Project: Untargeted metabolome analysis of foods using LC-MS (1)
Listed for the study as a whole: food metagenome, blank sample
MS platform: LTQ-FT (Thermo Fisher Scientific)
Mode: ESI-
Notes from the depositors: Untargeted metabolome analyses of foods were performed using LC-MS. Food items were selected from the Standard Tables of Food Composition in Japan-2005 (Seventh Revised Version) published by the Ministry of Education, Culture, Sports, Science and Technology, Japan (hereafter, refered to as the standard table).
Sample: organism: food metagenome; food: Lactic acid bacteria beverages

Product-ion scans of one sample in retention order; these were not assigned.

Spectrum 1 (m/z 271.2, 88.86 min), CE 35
```
MZ 253.2 int 100
MZ 225.3 int 92
MZ 227.2 int 55
MZ 235.2 int 38
MZ 251.1 int 22
MZ 213.2 int 14
MZ 209.0 int 13
MZ 255.1 int 10
MZ 93.0 int 9
MZ 211.2 int 9
MZ 197.2 int 9
MZ 242.9 int 9
MZ 183.1 int 9
MZ 167.1 int 7
MZ 154.8 int 6
MZ 143.0 int 4
MZ 200.9 int 4
MZ 151.2 int 4
```

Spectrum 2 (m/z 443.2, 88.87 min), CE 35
```
MZ 353.3 int 100
MZ 387.4 int 80
MZ 424.6 int 37
MZ 425.4 int 36
MZ 297.1 int 32
MZ 337.4 int 30
MZ 399.3 int 24
MZ 408.7 int 20
MZ 407.5 int 18
MZ 397.2 int 17
MZ 371.4 int 16
MZ 414.2 int 16
MZ 259.4 int 15
MZ 335.2 int 13
MZ 358.2 int 13
MZ 443.0 int 13
MZ 351.0 int 12
MZ 389.2 int 12
```

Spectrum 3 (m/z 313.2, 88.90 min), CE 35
```
MZ 295.1 int 100
MZ 253.3 int 46
MZ 269.2 int 31
MZ 251.3 int 28
MZ 267.2 int 18
MZ 213.2 int 17
MZ 197.1 int 14
MZ 199.1 int 11
MZ 185.0 int 10
MZ 214.2 int 10
MZ 297.4 int 7
MZ 268.2 int 6
MZ 183.2 int 5
MZ 277.2 int 5
MZ 235.1 int 5
MZ 184.1 int 5
MZ 129.1 int 5
MZ 313.3 int 4
```

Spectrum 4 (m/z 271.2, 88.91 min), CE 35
```
MZ 253.3 int 100
MZ 225.3 int 89
MZ 227.1 int 48
MZ 235.3 int 36
MZ 255.2 int 16
MZ 209.2 int 11
MZ 183.3 int 6
MZ 213.2 int 6
MZ 97.0 int 6
MZ 197.2 int 6
MZ 251.4 int 6
MZ 169.1 int 5
MZ 256.3 int 5
MZ 211.2 int 5
MZ 187.2 int 5
MZ 239.0 int 4
MZ 116.1 int 4
MZ 151.2 int 4
```

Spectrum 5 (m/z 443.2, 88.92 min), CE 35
```
MZ 425.0 int 100
MZ 353.2 int 68
MZ 407.3 int 44
MZ 335.3 int 33
MZ 399.8 int 28
MZ 293.1 int 24
MZ 397.1 int 22
MZ 352.1 int 17
MZ 389.4 int 16
MZ 337.4 int 15
MZ 387.4 int 15
MZ 388.4 int 15
MZ 259.2 int 15
MZ 339.3 int 14
MZ 405.2 int 14
MZ 374.0 int 13
MZ 355.1 int 12
MZ 363.3 int 12
```

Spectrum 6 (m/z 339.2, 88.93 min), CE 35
```
MZ 321.2 int 100
MZ 182.9 int 49
MZ 323.3 int 49
MZ 339.3 int 8
MZ 253.3 int 5
MZ 184.1 int 5
MZ 295.4 int 5
MZ 271.2 int 4
MZ 275.3 int 4
MZ 309.2 int 3
MZ 245.6 int 3
MZ 276.9 int 3
MZ 197.2 int 3
MZ 170.0 int 2
MZ 303.3 int 2
MZ 293.0 int 2
MZ 285.1 int 2
MZ 226.2 int 2
```

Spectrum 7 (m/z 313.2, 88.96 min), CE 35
```
MZ 295.2 int 100
MZ 253.3 int 45
MZ 251.3 int 44
MZ 269.3 int 30
MZ 184.9 int 16
MZ 267.5 int 16
MZ 197.4 int 12
MZ 199.2 int 11
MZ 271.2 int 11
MZ 235.4 int 8
MZ 183.0 int 5
MZ 213.1 int 5
MZ 173.0 int 5
MZ 297.1 int 4
MZ 211.1 int 4
MZ 241.2 int 4
MZ 255.6 int 3
MZ 249.4 int 3
```

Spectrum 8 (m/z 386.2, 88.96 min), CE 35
```
MZ 305.3 int 100
MZ 306.3 int 75
MZ 367.3 int 10
MZ 368.4 int 7
MZ 323.2 int 4
MZ 371.4 int 4
MZ 312.2 int 2
MZ 307.3 int 2
MZ 341.8 int 2
MZ 369.6 int 1
```

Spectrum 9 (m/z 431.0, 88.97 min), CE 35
```
MZ 413.3 int 100
MZ 341.3 int 81
MZ 412.5 int 71
MZ 387.4 int 66
MZ 169.0 int 61
MZ 340.5 int 42
MZ 281.1 int 36
MZ 358.3 int 33
MZ 349.4 int 32
MZ 339.1 int 25
MZ 389.2 int 22
MZ 286.3 int 21
MZ 385.9 int 21
MZ 386.6 int 19
MZ 315.1 int 18
MZ 401.8 int 18
MZ 351.5 int 15
MZ 302.9 int 13
```

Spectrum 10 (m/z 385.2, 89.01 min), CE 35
```
MZ 305.2 int 100
MZ 367.5 int 3
MZ 306.3 int 1
MZ 366.8 int 1
```

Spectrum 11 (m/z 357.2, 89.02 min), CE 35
```
MZ 339.3 int 100
MZ 341.4 int 24
MZ 323.4 int 7
MZ 297.3 int 5
MZ 271.2 int 5
MZ 285.3 int 4
MZ 299.5 int 3
MZ 298.4 int 3
MZ 229.2 int 3
MZ 313.3 int 3
MZ 243.1 int 3
MZ 187.1 int 3
MZ 329.3 int 3
MZ 263.1 int 3
MZ 321.3 int 2
MZ 315.4 int 2
MZ 257.2 int 2
MZ 301.3 int 2
```

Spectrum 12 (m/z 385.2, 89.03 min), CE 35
```
MZ 305.3 int 100
MZ 306.3 int 78
MZ 367.4 int 7
MZ 368.4 int 4
MZ 371.4 int 2
MZ 339.4 int 1
MZ 340.1 int 1
MZ 369.4 int 1
```

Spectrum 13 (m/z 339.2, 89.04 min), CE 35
```
MZ 321.4 int 100
MZ 183.0 int 87
MZ 323.3 int 49
MZ 184.0 int 20
MZ 295.3 int 19
MZ 196.9 int 14
MZ 170.1 int 13
MZ 271.3 int 10
MZ 293.1 int 8
MZ 339.2 int 8
MZ 239.1 int 5
MZ 277.3 int 4
MZ 243.3 int 4
MZ 311.3 int 4
MZ 279.2 int 4
MZ 184.9 int 3
MZ 225.2 int 3
MZ 269.2 int 3
```

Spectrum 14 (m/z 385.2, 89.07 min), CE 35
```
MZ 305.2 int 100
MZ 367.2 int 4
MZ 306.2 int 1
```

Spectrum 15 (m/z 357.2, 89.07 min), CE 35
```
MZ 339.3 int 100
MZ 341.2 int 22
MZ 299.1 int 11
MZ 323.3 int 8
MZ 285.2 int 5
MZ 297.5 int 5
MZ 255.2 int 5
MZ 271.3 int 4
MZ 187.2 int 4
MZ 283.4 int 3
MZ 313.2 int 3
MZ 241.1 int 3
MZ 315.1 int 3
MZ 257.2 int 3
MZ 243.3 int 3
MZ 311.2 int 2
MZ 171.0 int 2
MZ 295.3 int 2
```

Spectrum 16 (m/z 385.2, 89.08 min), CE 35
```
MZ 305.3 int 100
MZ 306.3 int 68
MZ 367.6 int 9
MZ 368.4 int 2
MZ 341.9 int 2
MZ 371.4 int 1
```

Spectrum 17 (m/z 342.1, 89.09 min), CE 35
```
MZ 323.3 int 100
MZ 324.3 int 55
MZ 325.3 int 44
MZ 179.0 int 26
MZ 297.3 int 21
MZ 298.2 int 14
MZ 185.1 int 12
MZ 326.5 int 11
MZ 180.0 int 8
MZ 303.9 int 7
MZ 288.2 int 7
MZ 199.0 int 6
MZ 295.3 int 5
MZ 305.9 int 5
MZ 281.3 int 5
MZ 185.8 int 5
MZ 161.0 int 5
MZ 284.0 int 4
```

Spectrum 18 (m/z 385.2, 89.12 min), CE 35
```
MZ 305.3 int 100
MZ 367.3 int 2
```

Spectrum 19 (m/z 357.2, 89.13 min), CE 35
```
MZ 339.3 int 100
MZ 341.4 int 14
MZ 299.3 int 10
MZ 285.2 int 6
MZ 323.3 int 5
MZ 243.0 int 5
MZ 257.4 int 4
MZ 186.9 int 4
MZ 173.1 int 2
MZ 315.2 int 2
MZ 313.2 int 2
MZ 229.1 int 2
MZ 283.4 int 2
MZ 271.2 int 2
MZ 263.3 int 2
MZ 342.9 int 2
MZ 245.2 int 2
MZ 311.2 int 2
```

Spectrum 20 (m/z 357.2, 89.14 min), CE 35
```
MZ 341.3 int 100
MZ 323.1 int 2
MZ 343.4 int 2
MZ 315.2 int 2
MZ 342.7 int 1
MZ 344.1 int 1
```

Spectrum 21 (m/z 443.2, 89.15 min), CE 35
```
MZ 387.4 int 100
MZ 425.5 int 91
MZ 397.4 int 79
MZ 353.3 int 60
MZ 424.5 int 56
MZ 335.3 int 48
MZ 388.4 int 31
MZ 399.5 int 29
MZ 398.5 int 25
MZ 389.4 int 23
MZ 415.1 int 18
MZ 253.2 int 16
MZ 299.9 int 15
MZ 406.6 int 15
MZ 267.1 int 15
MZ 177.0 int 15
MZ 347.5 int 14
MZ 293.2 int 13
```

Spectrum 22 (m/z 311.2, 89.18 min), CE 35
```
MZ 183.1 int 100
MZ 293.3 int 54
MZ 249.3 int 25
MZ 267.3 int 18
MZ 311.3 int 13
MZ 184.1 int 11
MZ 247.2 int 10
MZ 197.0 int 10
MZ 198.1 int 10
MZ 211.0 int 8
MZ 266.6 int 5
MZ 170.0 int 5
MZ 225.0 int 5
MZ 185.0 int 4
MZ 265.2 int 4
MZ 239.1 int 4
MZ 254.2 int 3
MZ 227.0 int 2
```

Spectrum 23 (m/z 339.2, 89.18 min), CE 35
```
MZ 321.3 int 100
MZ 183.1 int 57
MZ 323.3 int 37
MZ 271.2 int 8
MZ 184.0 int 7
MZ 295.3 int 6
MZ 339.3 int 6
MZ 293.0 int 5
MZ 239.1 int 4
MZ 303.1 int 3
MZ 226.3 int 3
MZ 225.2 int 3
MZ 322.0 int 3
MZ 277.3 int 3
MZ 291.2 int 3
MZ 170.0 int 3
MZ 311.2 int 2
MZ 275.3 int 2
```

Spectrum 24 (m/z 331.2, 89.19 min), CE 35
```
MZ 313.3 int 100
MZ 269.2 int 15
MZ 251.3 int 7
MZ 331.4 int 6
MZ 314.0 int 5
MZ 243.2 int 4
MZ 239.3 int 4
MZ 295.6 int 4
MZ 287.1 int 3
MZ 268.1 int 3
MZ 219.1 int 3
MZ 285.1 int 3
MZ 205.2 int 2
MZ 237.4 int 2
MZ 177.1 int 2
MZ 198.9 int 2
MZ 215.1 int 2
MZ 271.0 int 2
```

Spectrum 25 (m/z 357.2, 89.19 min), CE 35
```
MZ 341.3 int 100
MZ 343.3 int 5
```

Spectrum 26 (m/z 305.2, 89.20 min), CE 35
```
MZ 287.2 int 100
MZ 261.1 int 7
```

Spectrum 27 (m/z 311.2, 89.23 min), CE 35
```
MZ 183.0 int 100
MZ 293.2 int 49
MZ 184.0 int 22
MZ 249.3 int 20
MZ 267.3 int 18
MZ 311.2 int 15
MZ 197.2 int 9
MZ 248.6 int 7
MZ 197.9 int 7
MZ 169.7 int 6
MZ 247.3 int 5
MZ 239.2 int 4
MZ 225.2 int 3
MZ 115.2 int 3
MZ 143.0 int 3
MZ 245.2 int 2
MZ 295.3 int 2
MZ 226.0 int 2
```

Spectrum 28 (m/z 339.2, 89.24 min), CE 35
```
MZ 321.2 int 100
MZ 183.1 int 51
MZ 323.3 int 34
MZ 295.2 int 16
MZ 183.9 int 5
MZ 322.1 int 5
MZ 196.9 int 4
MZ 275.2 int 4
MZ 339.3 int 3
MZ 251.2 int 3
MZ 170.1 int 2
MZ 245.6 int 2
MZ 277.2 int 2
MZ 271.1 int 2
MZ 311.3 int 2
MZ 239.1 int 2
MZ 285.1 int 2
MZ 227.2 int 1
```

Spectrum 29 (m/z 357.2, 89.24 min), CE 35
```
MZ 341.3 int 100
MZ 343.3 int 4
MZ 342.3 int 2
MZ 315.2 int 1
MZ 299.2 int 1
MZ 301.3 int 1
```

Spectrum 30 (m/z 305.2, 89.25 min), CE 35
```
MZ 287.2 int 100
MZ 261.2 int 4
MZ 215.1 int 1
MZ 231.8 int 1
```

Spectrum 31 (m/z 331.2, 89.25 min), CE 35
```
MZ 313.3 int 100
MZ 287.0 int 14
MZ 269.3 int 7
MZ 288.1 int 6
MZ 251.4 int 6
MZ 268.4 int 4
MZ 253.2 int 4
MZ 273.2 int 3
MZ 174.9 int 3
MZ 303.1 int 3
MZ 275.1 int 3
MZ 295.2 int 3
MZ 285.1 int 2
MZ 249.3 int 2
MZ 289.0 int 2
MZ 316.2 int 2
MZ 312.2 int 2
MZ 311.3 int 2
```

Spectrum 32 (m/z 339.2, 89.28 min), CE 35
```
MZ 321.2 int 100
MZ 323.3 int 35
MZ 183.1 int 34
MZ 184.1 int 12
MZ 271.3 int 9
MZ 295.3 int 8
MZ 170.1 int 8
MZ 275.3 int 6
MZ 293.2 int 6
MZ 225.1 int 5
MZ 197.1 int 4
MZ 311.3 int 4
MZ 339.3 int 4
MZ 141.1 int 3
MZ 294.6 int 3
MZ 128.9 int 3
MZ 184.9 int 3
MZ 245.4 int 3
```

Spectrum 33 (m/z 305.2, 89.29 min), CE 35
```
MZ 287.2 int 100
MZ 261.3 int 5
MZ 276.9 int 2
MZ 221.2 int 1
```

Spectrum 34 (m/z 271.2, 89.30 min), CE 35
```
MZ 253.2 int 100
MZ 225.3 int 47
MZ 227.2 int 40
MZ 213.2 int 14
MZ 255.2 int 10
MZ 209.2 int 10
MZ 223.6 int 7
MZ 99.0 int 5
MZ 229.2 int 5
MZ 211.2 int 5
MZ 235.4 int 5
MZ 158.9 int 4
MZ 241.3 int 3
MZ 197.2 int 3
MZ 150.9 int 3
MZ 141.3 int 3
MZ 187.2 int 3
MZ 236.1 int 3
```

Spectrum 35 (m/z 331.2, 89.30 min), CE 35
```
MZ 313.2 int 100
MZ 287.4 int 12
MZ 269.4 int 8
MZ 253.1 int 7
MZ 314.3 int 7
MZ 295.2 int 6
MZ 268.4 int 6
MZ 315.2 int 5
MZ 251.4 int 5
MZ 270.8 int 3
MZ 234.9 int 3
MZ 259.0 int 3
MZ 127.1 int 2
MZ 267.1 int 2
MZ 185.0 int 2
MZ 169.2 int 2
MZ 198.9 int 2
MZ 257.2 int 2
```

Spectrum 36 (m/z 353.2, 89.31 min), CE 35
```
MZ 335.4 int 100
MZ 337.3 int 14
MZ 309.3 int 10
MZ 259.5 int 8
MZ 336.3 int 7
MZ 311.8 int 5
MZ 317.2 int 3
MZ 241.3 int 2
MZ 333.3 int 2
MZ 324.1 int 2
MZ 295.1 int 2
MZ 285.2 int 2
MZ 310.8 int 2
MZ 307.3 int 2
MZ 297.1 int 1
MZ 184.8 int 1
MZ 183.1 int 1
MZ 227.0 int 1
```

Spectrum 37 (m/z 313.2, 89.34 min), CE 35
```
MZ 295.3 int 100
MZ 251.2 int 66
MZ 253.2 int 38
MZ 269.2 int 31
MZ 267.3 int 17
MZ 294.7 int 17
MZ 197.2 int 13
MZ 213.2 int 10
MZ 199.0 int 10
MZ 185.0 int 8
MZ 271.2 int 8
MZ 277.2 int 7
MZ 297.2 int 6
MZ 186.1 int 6
MZ 233.5 int 6
MZ 239.0 int 4
MZ 244.9 int 4
MZ 169.0 int 4
```

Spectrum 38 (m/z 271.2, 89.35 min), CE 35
```
MZ 253.3 int 100
MZ 225.2 int 31
MZ 227.2 int 28
MZ 235.2 int 26
MZ 209.1 int 10
MZ 213.1 int 7
MZ 251.3 int 7
MZ 93.1 int 7
MZ 255.2 int 6
MZ 243.2 int 4
MZ 141.2 int 3
MZ 207.1 int 3
MZ 191.3 int 2
MZ 198.7 int 2
MZ 205.0 int 2
MZ 176.0 int 2
MZ 165.3 int 2
MZ 215.0 int 2
```

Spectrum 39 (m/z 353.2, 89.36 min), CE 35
```
MZ 335.3 int 100
MZ 337.3 int 15
MZ 259.2 int 8
MZ 309.3 int 7
MZ 311.2 int 5
MZ 325.4 int 4
MZ 241.2 int 2
MZ 297.2 int 2
MZ 317.3 int 2
MZ 183.1 int 2
MZ 307.2 int 2
MZ 338.1 int 2
MZ 289.5 int 2
MZ 199.0 int 2
MZ 319.5 int 1
MZ 279.5 int 1
MZ 352.9 int 1
MZ 327.5 int 1
```

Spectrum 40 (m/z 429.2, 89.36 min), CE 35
```
MZ 383.2 int 100
MZ 411.1 int 96
MZ 349.4 int 88
MZ 341.4 int 47
MZ 343.4 int 47
MZ 339.2 int 40
MZ 413.2 int 26
MZ 325.5 int 25
MZ 235.0 int 18
MZ 369.1 int 17
MZ 197.1 int 17
MZ 371.2 int 16
MZ 429.1 int 15
MZ 243.0 int 14
MZ 257.2 int 13
MZ 350.6 int 12
MZ 357.8 int 11
MZ 351.2 int 11
```

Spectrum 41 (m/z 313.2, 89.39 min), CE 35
```
MZ 295.2 int 100
MZ 251.4 int 84
MZ 269.2 int 44
MZ 253.2 int 40
MZ 267.3 int 17
MZ 213.2 int 11
MZ 185.0 int 11
MZ 241.8 int 11
MZ 249.1 int 8
MZ 197.2 int 7
MZ 183.3 int 5
MZ 255.1 int 5
MZ 250.6 int 5
MZ 199.1 int 5
MZ 223.3 int 4
MZ 248.3 int 4
MZ 194.9 int 4
MZ 233.1 int 3
```

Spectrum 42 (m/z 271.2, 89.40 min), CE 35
```
MZ 253.2 int 100
MZ 225.3 int 60
MZ 227.2 int 33
MZ 255.2 int 11
MZ 196.9 int 9
MZ 209.1 int 8
MZ 235.2 int 8
MZ 251.1 int 5
MZ 93.0 int 5
MZ 228.2 int 4
MZ 236.0 int 4
MZ 130.9 int 4
MZ 229.0 int 3
MZ 243.2 int 3
MZ 125.1 int 3
MZ 256.4 int 3
MZ 183.2 int 2
MZ 197.9 int 2
```

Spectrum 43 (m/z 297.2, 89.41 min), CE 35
```
MZ 281.2 int 100
MZ 255.3 int 69
MZ 253.3 int 60
MZ 237.3 int 45
MZ 283.3 int 43
MZ 254.3 int 19
MZ 263.3 int 15
MZ 241.2 int 12
MZ 263.9 int 12
MZ 271.2 int 12
MZ 284.0 int 11
MZ 261.6 int 10
MZ 226.9 int 8
MZ 269.3 int 8
MZ 238.4 int 7
MZ 257.0 int 6
MZ 239.2 int 6
MZ 256.4 int 6
```

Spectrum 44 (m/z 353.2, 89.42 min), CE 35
```
MZ 335.3 int 100
MZ 337.3 int 18
MZ 259.2 int 9
MZ 309.4 int 7
MZ 241.3 int 5
MZ 277.4 int 3
MZ 353.3 int 3
MZ 182.8 int 3
MZ 317.4 int 2
MZ 295.2 int 2
MZ 255.2 int 2
MZ 311.5 int 2
MZ 257.3 int 2
MZ 285.2 int 2
MZ 171.1 int 2
MZ 291.4 int 2
MZ 263.1 int 1
MZ 307.1 int 1
```

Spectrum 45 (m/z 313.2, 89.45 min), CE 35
```
MZ 295.1 int 100
MZ 251.3 int 51
MZ 269.1 int 48
MZ 253.3 int 43
MZ 267.2 int 19
MZ 185.2 int 18
MZ 254.9 int 16
MZ 296.1 int 12
MZ 197.1 int 11
MZ 213.3 int 11
MZ 97.1 int 8
MZ 277.2 int 7
MZ 257.1 int 7
MZ 294.5 int 7
MZ 271.3 int 6
MZ 313.0 int 6
MZ 285.1 int 5
MZ 283.3 int 5
```

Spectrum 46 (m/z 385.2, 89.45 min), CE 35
```
MZ 306.2 int 100
MZ 305.3 int 99
MZ 368.3 int 4
MZ 367.3 int 4
MZ 323.4 int 2
MZ 371.4 int 2
MZ 288.3 int 1
MZ 340.1 int 1
MZ 342.3 int 1
MZ 307.3 int 1
MZ 261.5 int 1
```

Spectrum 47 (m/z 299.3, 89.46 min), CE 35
```
MZ 281.2 int 100
MZ 255.3 int 87
MZ 253.3 int 53
MZ 237.2 int 21
MZ 263.9 int 18
MZ 283.2 int 17
MZ 241.1 int 15
MZ 284.2 int 14
MZ 227.2 int 12
MZ 254.2 int 8
MZ 263.0 int 8
MZ 223.3 int 8
MZ 262.0 int 8
MZ 260.9 int 7
MZ 271.1 int 7
MZ 256.3 int 7
MZ 186.2 int 6
MZ 239.2 int 6
```

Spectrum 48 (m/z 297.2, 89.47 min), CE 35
```
MZ 253.3 int 100
MZ 279.2 int 83
MZ 183.0 int 66
MZ 184.0 int 23
MZ 261.9 int 13
MZ 225.2 int 9
MZ 251.2 int 8
MZ 211.0 int 6
MZ 223.1 int 6
MZ 233.2 int 5
MZ 235.5 int 5
MZ 297.3 int 4
MZ 226.2 int 4
MZ 281.0 int 4
MZ 259.8 int 4
MZ 277.0 int 4
MZ 255.3 int 3
MZ 167.2 int 3
```

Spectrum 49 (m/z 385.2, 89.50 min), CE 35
```
MZ 305.3 int 100
MZ 367.4 int 1
```

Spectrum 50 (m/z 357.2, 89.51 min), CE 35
```
MZ 339.3 int 100
MZ 341.3 int 21
MZ 297.3 int 7
MZ 323.4 int 6
MZ 243.2 int 5
MZ 340.7 int 4
MZ 215.2 int 4
MZ 311.3 int 4
MZ 173.0 int 4
MZ 171.0 int 4
MZ 255.3 int 4
MZ 257.3 int 3
MZ 187.1 int 3
MZ 315.5 int 3
MZ 285.1 int 3
MZ 283.3 int 3
MZ 259.2 int 2
MZ 199.1 int 2
```

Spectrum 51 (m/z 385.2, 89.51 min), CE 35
```
MZ 305.2 int 100
MZ 306.3 int 98
MZ 368.3 int 4
MZ 367.4 int 3
MZ 371.2 int 2
MZ 203.2 int 1
MZ 369.3 int 1
```

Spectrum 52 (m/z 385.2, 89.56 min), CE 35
```
MZ 305.3 int 100
MZ 367.4 int 1
```

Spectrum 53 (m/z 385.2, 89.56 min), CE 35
```
MZ 305.2 int 100
MZ 306.3 int 67
MZ 367.5 int 2
MZ 371.3 int 1
MZ 368.3 int 1
```

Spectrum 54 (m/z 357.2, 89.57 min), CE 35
```
MZ 339.4 int 100
MZ 341.4 int 20
MZ 338.2 int 8
MZ 299.3 int 7
MZ 285.3 int 7
MZ 297.3 int 5
MZ 271.3 int 4
MZ 243.3 int 3
MZ 315.4 int 3
MZ 313.3 int 3
MZ 323.4 int 3
MZ 321.2 int 3
MZ 201.0 int 3
MZ 263.5 int 3
MZ 187.1 int 3
MZ 229.1 int 3
MZ 269.4 int 2
MZ 311.5 int 2
```

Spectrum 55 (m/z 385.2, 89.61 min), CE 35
```
MZ 305.2 int 100
MZ 367.2 int 2
```

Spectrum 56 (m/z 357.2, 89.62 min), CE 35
```
MZ 339.3 int 100
MZ 341.3 int 20
MZ 323.3 int 10
MZ 299.2 int 7
MZ 313.2 int 6
MZ 271.3 int 6
MZ 315.2 int 6
MZ 285.3 int 5
MZ 297.5 int 4
MZ 263.6 int 4
MZ 185.1 int 3
MZ 201.2 int 3
MZ 243.2 int 3
MZ 295.3 int 3
MZ 173.0 int 3
MZ 227.1 int 3
MZ 229.2 int 3
MZ 255.1 int 2
```

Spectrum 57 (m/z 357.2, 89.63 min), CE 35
```
MZ 341.3 int 100
MZ 343.4 int 7
MZ 342.1 int 2
```

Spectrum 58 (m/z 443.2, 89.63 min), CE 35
```
MZ 387.6 int 100
MZ 424.5 int 76
MZ 353.3 int 59
MZ 425.4 int 47
MZ 389.6 int 43
MZ 336.9 int 36
MZ 335.2 int 34
MZ 407.4 int 24
MZ 359.3 int 20
MZ 293.1 int 17
MZ 339.3 int 17
MZ 299.2 int 16
MZ 277.3 int 15
MZ 397.4 int 15
MZ 259.8 int 13
MZ 355.4 int 13
MZ 346.9 int 13
MZ 415.1 int 13
```

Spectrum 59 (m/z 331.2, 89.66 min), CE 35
```
MZ 313.2 int 100
MZ 251.2 int 32
MZ 285.2 int 11
MZ 269.2 int 9
MZ 311.2 int 8
MZ 295.3 int 8
MZ 287.1 int 6
MZ 277.3 int 6
MZ 253.4 int 5
MZ 241.1 int 4
MZ 195.2 int 3
MZ 302.4 int 3
MZ 303.0 int 3
MZ 172.8 int 3
MZ 297.3 int 2
MZ 209.2 int 2
MZ 246.3 int 2
MZ 185.0 int 2
```

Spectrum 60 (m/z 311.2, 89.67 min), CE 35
```
MZ 183.0 int 100
MZ 293.3 int 46
MZ 249.3 int 35
MZ 184.0 int 31
MZ 267.3 int 18
MZ 311.2 int 15
MZ 197.1 int 13
MZ 247.2 int 13
MZ 170.1 int 8
MZ 198.0 int 6
MZ 243.0 int 3
MZ 265.1 int 3
MZ 269.2 int 3
MZ 253.5 int 2
MZ 241.1 int 2
MZ 274.7 int 2
MZ 268.1 int 2
MZ 255.4 int 2
```

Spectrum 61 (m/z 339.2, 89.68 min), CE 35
```
MZ 321.3 int 100
MZ 183.0 int 59
MZ 323.4 int 32
MZ 184.1 int 12
MZ 295.2 int 10
MZ 339.3 int 9
MZ 277.2 int 7
MZ 239.3 int 6
MZ 197.1 int 5
MZ 311.2 int 5
MZ 170.0 int 5
MZ 275.3 int 5
MZ 281.1 int 4
MZ 198.1 int 4
MZ 293.0 int 3
MZ 211.2 int 3
MZ 225.1 int 2
MZ 251.2 int 2
```

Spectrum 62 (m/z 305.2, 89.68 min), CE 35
```
MZ 287.3 int 100
MZ 261.2 int 6
MZ 243.2 int 1
MZ 277.4 int 1
```

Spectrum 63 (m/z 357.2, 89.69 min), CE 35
```
MZ 341.3 int 100
MZ 343.4 int 5
MZ 315.0 int 2
MZ 311.0 int 1
MZ 245.2 int 1
MZ 342.1 int 1
MZ 299.2 int 1
```

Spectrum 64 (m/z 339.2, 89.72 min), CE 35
```
MZ 321.3 int 100
MZ 183.0 int 60
MZ 323.3 int 32
MZ 184.1 int 11
MZ 197.0 int 8
MZ 271.2 int 8
MZ 275.5 int 6
MZ 339.5 int 6
MZ 295.4 int 6
MZ 322.1 int 5
MZ 239.1 int 5
MZ 294.3 int 4
MZ 293.1 int 3
MZ 285.1 int 3
MZ 170.1 int 3
MZ 240.0 int 3
MZ 128.9 int 3
MZ 267.3 int 2
```

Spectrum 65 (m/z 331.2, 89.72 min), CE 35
```
MZ 313.3 int 100
MZ 251.3 int 18
MZ 268.2 int 11
MZ 301.1 int 10
MZ 253.2 int 8
MZ 285.2 int 7
MZ 273.4 int 5
MZ 310.1 int 5
MZ 269.5 int 4
MZ 237.5 int 3
MZ 303.4 int 3
MZ 151.2 int 3
MZ 302.0 int 2
MZ 243.3 int 2
MZ 274.1 int 2
MZ 299.2 int 2
MZ 314.4 int 2
MZ 187.1 int 2
```

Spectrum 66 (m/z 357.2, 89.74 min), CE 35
```
MZ 341.3 int 100
MZ 343.3 int 6
MZ 315.0 int 2
MZ 342.6 int 2
MZ 323.2 int 1
```

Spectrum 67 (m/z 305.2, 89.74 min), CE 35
```
MZ 287.3 int 100
MZ 261.3 int 5
MZ 288.2 int 1
MZ 247.2 int 1
```

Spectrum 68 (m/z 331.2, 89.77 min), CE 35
```
MZ 313.3 int 100
MZ 251.3 int 27
MZ 268.1 int 10
MZ 235.4 int 10
MZ 312.5 int 9
MZ 295.2 int 9
MZ 285.0 int 8
MZ 253.3 int 5
MZ 286.7 int 5
MZ 314.5 int 5
MZ 259.4 int 4
MZ 301.1 int 4
MZ 269.2 int 4
MZ 303.1 int 3
MZ 271.4 int 3
MZ 172.9 int 3
MZ 213.2 int 3
MZ 257.0 int 3
```

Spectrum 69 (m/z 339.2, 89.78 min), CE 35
```
MZ 321.3 int 100
MZ 183.0 int 69
MZ 323.4 int 29
MZ 295.2 int 12
MZ 271.2 int 9
MZ 197.1 int 8
MZ 184.0 int 7
MZ 322.6 int 5
MZ 311.3 int 5
MZ 225.1 int 4
MZ 245.3 int 4
MZ 170.1 int 4
MZ 293.2 int 3
MZ 268.2 int 3
MZ 277.4 int 2
MZ 339.2 int 2
MZ 253.0 int 2
MZ 297.3 int 2
```

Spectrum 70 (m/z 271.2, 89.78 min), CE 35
```
MZ 253.2 int 100
MZ 225.3 int 46
MZ 227.2 int 24
MZ 255.0 int 15
MZ 251.3 int 11
MZ 235.3 int 9
MZ 197.2 int 5
MZ 136.9 int 5
MZ 228.2 int 5
MZ 209.4 int 4
MZ 220.9 int 4
MZ 243.1 int 4
MZ 109.1 int 3
MZ 207.3 int 3
MZ 213.3 int 3
MZ 203.1 int 2
MZ 215.2 int 2
MZ 228.9 int 2
```

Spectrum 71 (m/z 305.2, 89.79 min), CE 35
```
MZ 287.2 int 100
MZ 261.2 int 5
MZ 215.1 int 3
MZ 277.2 int 2
MZ 259.1 int 1
```

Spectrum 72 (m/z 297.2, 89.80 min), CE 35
```
MZ 253.3 int 100
MZ 279.2 int 59
MZ 183.0 int 46
MZ 184.0 int 10
MZ 235.0 int 8
MZ 280.1 int 8
MZ 262.0 int 7
MZ 196.5 int 7
MZ 169.2 int 6
MZ 233.0 int 5
MZ 203.4 int 5
MZ 197.2 int 4
MZ 213.3 int 4
MZ 281.3 int 4
MZ 270.1 int 4
MZ 260.9 int 4
MZ 255.5 int 3
MZ 223.2 int 3
```

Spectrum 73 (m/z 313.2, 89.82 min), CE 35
```
MZ 295.2 int 100
MZ 253.3 int 76
MZ 251.4 int 53
MZ 269.2 int 37
MZ 267.2 int 14
MZ 185.1 int 11
MZ 297.2 int 10
MZ 247.2 int 9
MZ 213.2 int 9
MZ 199.1 int 9
MZ 233.4 int 8
MZ 197.2 int 8
MZ 271.4 int 7
MZ 277.0 int 4
MZ 283.3 int 4
MZ 183.9 int 4
MZ 250.5 int 4
MZ 241.4 int 4
```

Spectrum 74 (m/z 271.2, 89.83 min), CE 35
```
MZ 253.2 int 100
MZ 227.1 int 50
MZ 225.2 int 38
MZ 209.1 int 17
MZ 255.1 int 12
MZ 197.1 int 11
MZ 151.2 int 8
MZ 234.9 int 7
MZ 183.2 int 6
MZ 241.4 int 4
MZ 271.1 int 4
MZ 199.1 int 4
MZ 84.6 int 4
MZ 160.2 int 3
MZ 211.5 int 3
MZ 156.9 int 3
MZ 256.8 int 3
MZ 244.1 int 3
```
